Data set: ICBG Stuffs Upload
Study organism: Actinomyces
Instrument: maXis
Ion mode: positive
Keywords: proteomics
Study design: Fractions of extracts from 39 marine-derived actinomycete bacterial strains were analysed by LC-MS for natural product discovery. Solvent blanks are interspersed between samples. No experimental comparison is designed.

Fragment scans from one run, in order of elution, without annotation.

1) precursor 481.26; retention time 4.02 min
481.26;100 | 481.31;46 | 225.58;35 | 261.56;35 | 294.89;29 | 402.51;29 | 98.74;28 | 382.83;28 | 163.02;27 | 298.13;26 | 324.86;26 | 383.94;26 | 463.23;25 | 332.84;23 | 420.27;22 | 206.08;22 | 318.40;22 | 326.12;22

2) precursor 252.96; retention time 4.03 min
198.93;100 | 216.94;66 | 234.95;47 | 252.96;39 | 180.92;36 | 186.93;32 | 230.94;26 | 206.44;24 | 201.95;23 | 141.06;22 | 149.92;22 | 163.23;22 | 217.93;21 | 200.92;20 | 120.90;19 | 183.90;19 | 152.90;18 | 240.94;18

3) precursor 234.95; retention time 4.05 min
234.95;100 | 165.90;42 | 198.93;38 | 216.97;29 | 167.91;27 | 210.91;26 | 120.95;24 | 218.94;24 | 116.81;22 | 166.96;21 | 136.16;21 | 62.66;20 | 150.95;20 | 216.94;20 | 88.35;20 | 111.95;20 | 178.93;20 | 214.97;20

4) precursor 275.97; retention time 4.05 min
234.95;100 | 194.91;50 | 162.98;45 | 134.94;44 | 251.91;44 | 178.92;42 | 264.96;42 | 182.90;40 | 138.97;39 | 217.94;39 | 142.56;36 | 188.98;36 | 80.49;35 | 216.95;35 | 113.06;33 | 162.94;33 | 196.91;33 | 218.94;32

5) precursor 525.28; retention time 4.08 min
525.29;100 | 286.15;32 | 128.24;28 | 323.39;28 | 297.15;26 | 361.16;26 | 478.29;26 | 485.31;26 | 287.14;23 | 397.35;22 | 272.88;21 | 273.33;21 | 341.49;20 | 441.15;20 | 238.11;19 | 211.14;18 | 347.14;18 | 460.27;18

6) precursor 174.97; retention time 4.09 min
156.96;100 | 138.95;32 | 174.97;30 | 123.56;29 | 100.72;26 | 153.95;26 | 136.94;25 | 143.48;25 | 120.96;25 | 166.45;24 | 171.95;23 | 140.96;22 | 158.97;21 | 148.10;21 | 117.52;21 | 135.94;20 | 142.11;20 | 170.97;20

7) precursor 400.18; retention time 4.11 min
286.10;100 | 153.10;96 | 214.09;77 | 111.05;65 | 232.09;56 | 270.09;53 | 301.11;52 | 268.59;49 | 400.14;47 | 109.08;46 | 175.08;46 | 310.01;46 | 151.09;43 | 329.42;43 | 239.94;43 | 100.08;42 | 106.03;42 | 229.08;42

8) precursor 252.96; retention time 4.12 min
234.95;100 | 198.93;92 | 216.94;40 | 208.92;29 | 161.96;25 | 179.99;22 | 180.92;22 | 146.86;22 | 230.41;22 | 199.92;20 | 148.91;20 | 127.36;19 | 235.95;19 | 97.96;18 | 131.09;18 | 184.88;17 | 236.97;17 | 248.94;17

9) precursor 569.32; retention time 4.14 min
569.31;100 | 360.29;30 | 354.48;28 | 338.10;22 | 535.32;22 | 267.11;20 | 330.88;20 | 416.84;20 | 171.08;20 | 460.33;19 | 214.84;17 | 506.83;17 | 160.57;17 | 416.80;17 | 260.16;16 | 312.13;16 | 321.93;16 | 449.76;16

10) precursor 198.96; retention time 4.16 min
156.97;100 | 174.98;58 | 138.96;46 | 122.95;41 | 158.97;40 | 120.95;39 | 177.00;38 | 140.96;36 | 116.93;35 | 176.98;32 | 60.92;31 | 179.97;29 | 170.97;25 | 64.74;23 | 75.41;23 | 176.86;23 | 177.63;23 | 74.16;22

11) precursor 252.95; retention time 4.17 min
234.96;100 | 198.93;69 | 95.07;32 | 216.94;32 | 94.13;30 | 230.93;30 | 106.53;30 | 164.92;29 | 188.41;27 | 236.95;27 | 45.84;25 | 165.91;25 | 208.93;24 | 83.25;24 | 177.94;23 | 181.93;23 | 53.45;23 | 233.91;22

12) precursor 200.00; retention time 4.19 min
122.95;100 | 138.95;87 | 174.98;64 | 158.97;62 | 140.96;60 | 156.96;59 | 176.98;59 | 120.96;57 | 156.89;43 | 97.45;42 | 61.13;38 | 143.97;37 | 168.96;37 | 108.94;36 | 111.66;34 | 156.91;34 | 195.01;34 | 178.97;31

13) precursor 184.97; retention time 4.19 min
115.97;100 | 133.98;82 | 142.98;69 | 124.98;39 | 106.96;34 | 120.96;33 | 165.14;33 | 172.89;32 | 97.02;32 | 97.96;31 | 134.48;30 | 123.09;29 | 154.98;27 | 172.97;27 | 152.95;26 | 178.92;25 | 157.03;24 | 134.94;24

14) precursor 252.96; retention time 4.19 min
234.94;100 | 216.93;69 | 230.93;57 | 198.92;53 | 180.92;39 | 218.94;38 | 234.77;34 | 217.95;31 | 102.13;30 | 145.47;28 | 168.92;28 | 194.90;28 | 72.26;27 | 153.37;27 | 186.91;27 | 178.94;26 | 77.46;24 | 236.96;23

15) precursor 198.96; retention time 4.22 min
174.97;100 | 138.95;90 | 140.96;72 | 122.95;70 | 156.97;45 | 158.97;33 | 130.05;30 | 120.96;28 | 106.84;25 | 126.96;25 | 116.93;24 | 141.95;24 | 109.10;24 | 89.18;23 | 124.85;23 | 47.51;22 | 175.01;22 | 194.91;22

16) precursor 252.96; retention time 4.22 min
198.93;100 | 234.95;99 | 216.93;56 | 252.95;40 | 208.92;35 | 216.94;33 | 231.94;32 | 124.96;28 | 161.02;28 | 212.92;28 | 195.36;27 | 209.90;26 | 178.92;26 | 104.96;25 | 198.50;25 | 64.76;25 | 163.96;25 | 156.98;23

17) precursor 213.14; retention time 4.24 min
133.98;100 | 116.93;54 | 142.98;33 | 134.98;32 | 163.93;31 | 88.95;30 | 97.95;30 | 133.93;30 | 124.98;29 | 108.97;29 | 125.98;29 | 137.94;29 | 145.96;27 | 106.97;27 | 120.94;26 | 140.93;26 | 156.96;26 | 171.46;26

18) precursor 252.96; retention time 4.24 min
216.94;100 | 234.95;71 | 198.93;49 | 176.90;41 | 104.96;35 | 236.94;34 | 248.94;32 | 77.47;31 | 74.01;31 | 246.11;31 | 137.96;28 | 221.10;27 | 45.39;26 | 118.97;26 | 235.96;26 | 200.92;26 | 160.02;25 | 88.91;24

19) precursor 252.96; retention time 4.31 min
198.93;100 | 234.95;88 | 216.94;55 | 97.05;38 | 180.91;36 | 127.91;33 | 127.08;32 | 231.92;32 | 138.97;32 | 175.99;32 | 215.43;32 | 167.93;30 | 226.96;30 | 178.99;30 | 168.92;29 | 230.93;28 | 235.95;28 | 200.93;25

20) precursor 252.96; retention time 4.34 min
234.95;100 | 174.98;35 | 216.94;33 | 198.92;27 | 136.95;25 | 195.41;20 | 208.93;19 | 226.94;19 | 179.54;18 | 190.09;18 | 97.99;18 | 117.89;18 | 238.92;18 | 155.92;17 | 189.54;16 | 180.93;16 | 149.80;15 | 193.44;15

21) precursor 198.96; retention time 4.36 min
138.95;100 | 156.96;43 | 174.97;39 | 176.97;37 | 158.97;30 | 96.30;28 | 140.96;25 | 172.96;23 | 140.94;23 | 163.97;23 | 105.00;23 | 104.05;22 | 59.80;21 | 169.07;20 | 175.97;20 | 62.02;20 | 68.39;19 | 136.95;19

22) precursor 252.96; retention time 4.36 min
234.95;100 | 216.94;84 | 200.92;59 | 198.92;39 | 219.92;29 | 202.89;28 | 106.95;27 | 180.92;27 | 231.93;27 | 223.92;27 | 200.95;26 | 203.93;26 | 120.95;24 | 165.10;24 | 236.92;24 | 119.33;23 | 182.91;23 | 208.92;23

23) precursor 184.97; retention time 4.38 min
142.98;100 | 133.98;85 | 88.95;31 | 116.97;31 | 136.96;31 | 134.94;31 | 148.96;31 | 174.98;31 | 104.92;30 | 115.98;30 | 104.96;29 | 142.96;29 | 143.99;29 | 97.96;28 | 106.96;27 | 172.96;27 | 94.07;25 | 116.94;25

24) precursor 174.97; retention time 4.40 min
156.96;100 | 174.97;50 | 116.94;25 | 100.46;25 | 106.97;21 | 138.95;21 | 134.48;20 | 122.95;20 | 165.03;20 | 120.96;19 | 140.96;19 | 57.00;19 | 137.96;19 | 148.93;19 | 56.62;18 | 154.96;18 | 74.16;17 | 70.92;17

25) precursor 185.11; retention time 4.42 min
133.98;100 | 142.98;66 | 124.98;48 | 152.95;32 | 134.98;31 | 160.91;31 | 108.48;29 | 116.93;27 | 68.67;25 | 97.96;25 | 115.97;25 | 120.95;23 | 104.96;23 | 134.95;22 | 173.97;22 | 138.97;21 | 136.95;20 | 138.95;19

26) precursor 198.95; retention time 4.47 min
176.98;100 | 122.95;76 | 138.95;67 | 120.95;47 | 156.96;45 | 140.96;42 | 174.97;40 | 158.97;37 | 134.95;36 | 157.96;28 | 99.92;26 | 172.04;24 | 79.79;24 | 122.98;23 | 107.00;22 | 170.96;22 | 175.97;22 | 73.76;22

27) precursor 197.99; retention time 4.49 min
156.96;100 | 174.97;68 | 120.95;45 | 138.95;28 | 158.96;26 | 122.95;24 | 138.01;21 | 194.90;20 | 171.48;20 | 80.96;19 | 69.09;18 | 149.93;17 | 157.96;17 | 134.99;16 | 103.73;16 | 139.96;16 | 175.98;16 | 104.94;16

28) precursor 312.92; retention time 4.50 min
295.92;100 | 278.90;64 | 133.99;63 | 146.60;62 | 255.36;62 | 248.42;59 | 285.92;59 | 224.43;58 | 165.13;57 | 188.03;57 | 290.89;57 | 198.64;53 | 197.09;52 | 170.02;51 | 213.92;51 | 258.89;51 | 89.06;49 | 214.92;49

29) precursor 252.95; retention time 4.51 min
216.94;100 | 234.95;74 | 198.93;49 | 197.90;34 | 226.95;33 | 158.93;32 | 195.76;31 | 54.69;30 | 153.46;29 | 113.83;27 | 163.95;27 | 218.93;27 | 163.11;26 | 201.94;26 | 205.41;25 | 60.49;24 | 158.96;24 | 237.59;24

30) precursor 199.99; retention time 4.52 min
174.98;100 | 158.97;90 | 176.97;84 | 138.96;58 | 168.97;53 | 156.96;46 | 120.96;44 | 122.95;41 | 140.95;41 | 141.86;36 | 100.45;34 | 109.23;31 | 192.98;31 | 53.85;29 | 114.44;29 | 116.93;29 | 59.71;28 | 104.96;28
